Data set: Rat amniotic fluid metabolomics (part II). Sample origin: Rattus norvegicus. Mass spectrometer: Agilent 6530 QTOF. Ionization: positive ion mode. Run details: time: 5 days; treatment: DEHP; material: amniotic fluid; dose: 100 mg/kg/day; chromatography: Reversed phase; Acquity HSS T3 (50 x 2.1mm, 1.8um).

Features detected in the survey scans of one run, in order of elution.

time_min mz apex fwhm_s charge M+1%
8.82 594.045 4.6e3 14 2 52
8.83 593.795 4.4e3 12 2 99
8.83 239.133 1.9e3 8 - -
8.86 239.137 1.9e3 5 - -
8.87 151.036 2.1e3 26 - -
8.89 136.042 2.0e3 19 - -
8.91 267.117 2.7e3 4 - -
8.92 245.128 2.9e3 5 1 19
8.92 388.650 1.9e3 4 - -
8.92 285.149 1.1e4 5 1 23
8.92 371.147 9.7e3 5 1 30
8.92 205.568 7.9e3 5 2 27
8.92 433.118 6.7e3 5 1 25
8.92 226.081 6.6e3 4 2 27
8.92 183.573 5.7e3 5 2 31
8.92 241.159 4.6e3 5 1 23
8.92 214.574 2.4e3 4 - -
8.92 366.192 2.3e3 4 1 24
8.92 345.171 2.1e3 5 1 32
8.92 161.577 2.1e3 5 - -
8.93 204.087 4.7e3 5 2 27
8.93 368.139 2.7e3 4 2 44
8.98 170.990 1.9e3 14 - -
8.99 252.157 2.1e3 5 - -
9.01 192.066 4.0e3 7 1 18
9.11 149.003 2.3e3 52 - -
9.12 170.988 2.0e3 4 - -
9.17 85.043 2.9e3 7 - -
9.18 127.986 3.2e3 52 - -
9.18 271.116 2.0e3 5 - -
9.22 151.036 2.4e3 84 - -
9.26 189.548 4.8e3 6 2 20
9.26 383.066 2.9e3 6 1 22
9.27 321.095 7.0e3 5 - -
9.27 169.032 2.8e3 5 - -
9.27 143.033 2.2e3 60 - -
9.29 136.040 2.0e3 11 - -
9.33 227.126 2.6e3 6 - -
9.36 170.990 2.2e3 64 - -
9.45 184.995 3.3e3 36 - -
9.46 481.263 4.4e3 4 1 26
9.47 276.127 2.4e3 3 - -
9.47 136.040 1.9e3 4 - -
9.47 140.068 2.4e3 78 - -
9.55 204.105 5.5e3 5 - -
9.57 149.004 2.5e3 360 - -
9.68 184.994 3.5e3 15 - -
9.75 136.041 2.0e3 10 - -
9.77 186.993 2.1e3 45 - -
9.82 85.043 3.1e3 5 - -
9.87 222.960 2.2e3 98 - -
9.88 199.130 3.2e3 6 - -
9.88 168.985 2.0e3 25 - -
9.92 143.033 2.3e3 21 - -
9.94 313.198 2.5e3 5 - -
9.98 475.327 6.5e3 5 1 28
10.03 116.028 2.4e3 352 - -
10.05 163.133 4.4e3 5 - -
10.07 168.984 2.2e3 6 - -
10.09 123.056 2.4e3 6 - -
10.10 230.145 4.0e3 6 - -
10.10 525.288 3.4e3 4 1 27
10.11 291.113 3.0e3 6 - -
10.13 170.992 2.2e3 9 - -
10.18 209.083 2.8e3 3 - -
10.19 136.041 1.9e3 11 - -
10.20 73.066 2.0e3 6 - -
10.22 207.159 7.2e3 5 - -
10.22 291.113 4.8e3 5 1 20
10.22 131.107 3.5e3 5 - -
10.22 123.056 3.0e3 5 - -
10.25 115.958 2.2e3 101 - -
10.33 168.985 2.2e3 40 - -
10.36 131.107 3.5e3 4 - -
10.36 73.065 2.8e3 5 - -
10.36 257.137 2.3e3 13 - -
10.37 207.159 6.7e3 5 - -
10.37 123.058 3.1e3 5 - -
10.38 291.113 3.9e3 5 1 14
10.38 870.409 1.9e3 5 2 69
10.43 151.039 2.0e3 7 - -
10.49 291.113 2.5e3 5 - -
10.50 123.056 2.0e3 6 - -
10.51 213.159 3.2e3 4 1 13
10.53 144.985 2.2e3 102 - -
10.53 143.033 2.3e3 46 - -
10.53 144.989 2.1e3 5 - -
10.58 923.013 2.4e3 720 - -
10.63 184.993 4.3e3 47 - -
10.63 179.105 6.9e3 5 1 16
10.64 149.060 8.2e3 5 - -
10.64 211.098 5.0e3 5 1 19
10.64 740.377 2.1e3 8 2 48
10.65 83.050 1.9e3 5 - -
10.66 285.096 1.1e4 5 1 10
10.67 269.138 2.0e3 6 - -
10.68 223.130 2.0e3 14 - -
10.68 569.315 2.1e3 5 1 25
10.69 247.095 3.7e3 5 - -
10.69 170.988 2.4e3 12 - -
